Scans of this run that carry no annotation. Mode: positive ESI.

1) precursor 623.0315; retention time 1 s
# Intense, > 50 %
623.0315 / 540.0041
# Moderate, 15–50 %
477.9861 / 558.0156 / 393.9637 / 475.9898 / 455.9831
# Faint, ≤ 15 %
415.9666 / 413.9717 / 331.9447 / 541.0062 / 351.9520 / 289.9320 / 457.9797

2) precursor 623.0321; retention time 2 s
# Intense, > 50 %
623.0314 / 540.0038
# Moderate, 15–50 %
477.9857 / 558.0151 / 475.9899 / 393.9647
# Faint, ≤ 15 %
455.9841 / 413.9712 / 415.9659 / 331.9452 / 541.0073 / 351.9520 / 289.9316 / 457.9791

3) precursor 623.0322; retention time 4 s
# Intense, > 50 %
623.0313 / 540.0037
# Moderate, 15–50 %
477.9856 / 558.0151 / 475.9898 / 393.9632 / 455.9829
# Faint, ≤ 15 %
413.9707 / 415.9660 / 541.0070 / 331.9442 / 351.9518 / 289.9318 / 457.9792

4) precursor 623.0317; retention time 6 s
# Intense, > 50 %
623.0316 / 540.0041
# Moderate, 15–50 %
477.9858 / 558.0161 / 393.9633 / 475.9900 / 455.9830
# Faint, ≤ 15 %
413.9713 / 415.9669 / 331.9445 / 541.0065 / 351.9524 / 289.9314 / 457.9791

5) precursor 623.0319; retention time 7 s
# Intense, > 50 %
623.0320 / 540.0043
# Moderate, 15–50 %
477.9853 / 558.0154 / 393.9641 / 475.9907 / 455.9831
# Faint, ≤ 15 %
413.9712 / 415.9673 / 331.9443 / 541.0076 / 351.9510 / 457.9796 / 289.9321

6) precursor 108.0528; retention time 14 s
# Intense, > 50 %
108.0525
# Moderate, 15–50 %
93.0269 / 106.0363 / 92.0190
# Faint, ≤ 15 %
65.0039 / 79.0223 / 67.0194 / 80.0173 / 94.0297 / 78.0045 / 66.0127 / 96.0139 / 77.0056 / 67.0059

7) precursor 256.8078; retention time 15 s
# Intense, > 50 %
109.0565 / 108.0525
# Moderate, 15–50 %
110.0598
# Faint, ≤ 15 %
80.9163 / 82.9117

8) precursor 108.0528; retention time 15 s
# Intense, > 50 %
108.0527
# Moderate, 15–50 %
92.0190 / 106.0372 / 93.0269
# Faint, ≤ 15 %
65.0038 / 94.0311 / 67.0201 / 66.0118 / 80.0175 / 79.0220 / 78.0021 / 96.0148 / 91.0212 / 77.0055

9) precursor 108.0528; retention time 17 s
# Intense, > 50 %
108.0525
# Moderate, 15–50 %
106.0372 / 93.0261
# Faint, ≤ 15 %
92.0189 / 65.0040 / 66.0109 / 67.0199 / 94.0312 / 80.0180 / 81.0374 / 78.0009 / 96.0143 / 89.0080 / 79.0217

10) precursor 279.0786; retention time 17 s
# Intense, > 50 %
124.0609 / 204.0252 / 108.0165 / 155.9890
# Moderate, 15–50 %
186.0135 / 92.0190 / 213.0969 / 279.0782
# Faint, ≤ 15 %
122.0449 / 125.0637 / 205.0283 / 95.0307 / 156.9912 / 214.0992

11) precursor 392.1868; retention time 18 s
# Intense, > 50 %
360.1590 / 149.0004
# Moderate, 15–50 %
116.0266 / 392.1858 / 361.1606
# Faint, ≤ 15 %
362.1548 / 150.0044 / 87.9907 / 359.1746 / 108.0531 / 166.0660 / 303.1812 / 327.1461 / 175.0901

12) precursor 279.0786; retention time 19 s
# Intense, > 50 %
124.0610 / 108.0163 / 204.0258
# Moderate, 15–50 %
155.9892 / 92.0191 / 186.0138 / 213.0963
# Faint, ≤ 15 %
279.0781 / 122.0452 / 125.0633 / 95.0303 / 205.0282 / 125.0458 / 109.0193

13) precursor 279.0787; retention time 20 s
# Intense, > 50 %
124.0613 / 108.0161
# Moderate, 15–50 %
204.0255 / 155.9888 / 92.0191 / 186.0136 / 213.0965
# Faint, ≤ 15 %
122.0443 / 279.0805 / 95.0302 / 110.0292 / 109.0193 / 125.0643 / 123.0524

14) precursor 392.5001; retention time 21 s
# Intense, > 50 %
148.9999
# Moderate, 15–50 %
362.1699
# Faint, ≤ 15 %
264.0905 / 150.0043 / 363.1725 / 265.0960 / 167.0143 / 347.1756 / 120.9996 / 309.1359 / 329.1650 / 166.0630 / 116.0254 / 327.1501

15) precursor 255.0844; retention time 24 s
# Intense, > 50 %
87.9907 / 116.0260
# Moderate, 15–50 %
59.9563 / 107.0446
# Faint, ≤ 15 %
140.0297 / 138.0118 / 139.0201 / 168.0660 / 117.0281 / 88.9954 / 138.9827 / 89.9866 / 149.0389 / 121.0751

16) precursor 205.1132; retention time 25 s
# Intense, > 50 %
121.0625
# Moderate, 15–50 %
134.0716
# Faint, ≤ 15 %
122.0684 / 135.0791 / 106.0373 / 120.0548 / 148.0900 / 107.0436 / 132.0538 / 84.9272 / 162.1047

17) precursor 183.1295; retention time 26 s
# Intense, > 50 %
165.9567
# Moderate, 15–50 %
107.9740 / 121.9811
# Faint, ≤ 15 %
113.9361 / 138.9426 / 100.8662 / 97.9396 / 98.8678 / 166.9621 / 141.8996 / 72.0479 / 130.0117 / 118.9156 / 167.9523

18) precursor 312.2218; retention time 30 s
# Intense, > 50 %
219.1579
# Moderate, 15–50 %
203.1252 / 220.1613
# Faint, ≤ 15 %
94.0352 / 204.1286 / 161.1115 / 221.1652 / 121.0749 / 175.1290

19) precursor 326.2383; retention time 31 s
# Intense, > 50 %
219.1575
# Moderate, 15–50 %
220.1613 / 203.1259
# Faint, ≤ 15 %
108.0528 / 133.0769 / 204.1289 / 221.1686 / 84.9265 / 161.1102

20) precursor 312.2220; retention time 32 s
# Intense, > 50 %
219.1578
# Moderate, 15–50 %
203.1256
# Faint, ≤ 15 %
220.1611 / 94.0351 / 204.1292 / 161.1104 / 133.0760 / 221.1643 / 121.0747

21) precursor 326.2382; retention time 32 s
# Intense, > 50 %
219.1573
# Moderate, 15–50 %
203.1259
# Faint, ≤ 15 %
220.1621 / 108.0532 / 204.1286 / 109.0543 / 161.1089 / 221.1635

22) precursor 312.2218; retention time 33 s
# Intense, > 50 %
219.1580
# Moderate, 15–50 %
203.1255
# Faint, ≤ 15 %
220.1612 / 94.0351 / 204.1277 / 161.1106 / 221.1628 / 187.0934 / 175.1286 / 121.0748

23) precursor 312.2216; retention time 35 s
# Intense, > 50 %
219.1580
# Moderate, 15–50 %
203.1245
# Faint, ≤ 15 %
220.1622 / 94.0348 / 204.1302 / 133.0791 / 121.0740 / 175.1296 / 123.0533 / 221.1599 / 125.0366

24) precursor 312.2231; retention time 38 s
# Intense, > 50 %
219.1578
# Moderate, 15–50 %
94.0344
# Faint, ≤ 15 %
220.1607 / 203.1257 / 163.0920 / 95.0405 / 135.0578 / 161.1127 / 119.0576 / 204.1263 / 221.1643 / 149.0705 / 123.0541 / 105.0384

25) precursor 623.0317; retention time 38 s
# Intense, > 50 %
623.0322 / 540.0043
# Moderate, 15–50 %
477.9858 / 558.0160 / 393.9645 / 475.9895 / 455.9832
# Faint, ≤ 15 %
413.9704 / 415.9677 / 331.9446 / 541.0073 / 351.9511 / 289.9326 / 457.9789

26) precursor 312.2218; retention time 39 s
# Intense, > 50 %
219.1576
# Moderate, 15–50 %
94.0351
# Faint, ≤ 15 %
220.1609 / 163.0903 / 203.1278 / 95.0390 / 135.0571 / 135.0939 / 230.1263 / 84.9280

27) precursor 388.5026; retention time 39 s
# Intense, > 50 %
148.9996
# Moderate, 15–50 %
386.2595
# Faint, ≤ 15 %
347.4922

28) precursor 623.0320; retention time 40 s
# Intense, > 50 %
623.0315 / 540.0043
# Moderate, 15–50 %
477.9856 / 558.0150 / 393.9638 / 475.9899 / 455.9832
# Faint, ≤ 15 %
415.9670 / 413.9704 / 331.9442 / 541.0065 / 351.9509 / 289.9322 / 457.9790

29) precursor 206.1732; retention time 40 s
# Intense, > 50 %
150.0445 / 206.1728 / 135.0797 / 134.0718
# Moderate, 15–50 %
118.0506 / 117.0424
# Faint, ≤ 15 %
151.0497 / 119.0524 / 107.0429 / 107.0218 / 136.0852 / 103.0255 / 125.0214 / 148.0905

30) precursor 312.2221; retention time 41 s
# Intense, > 50 %
219.1573
# Moderate, 15–50 %
94.0348
# Faint, ≤ 15 %
220.1614 / 203.1242 / 119.0590 / 163.0898 / 95.0392 / 135.0530 / 84.9280 / 221.1705 / 121.0377

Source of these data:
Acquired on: impact HD
Run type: pooled QC
Data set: Moorena bouillonii extracts
Accession: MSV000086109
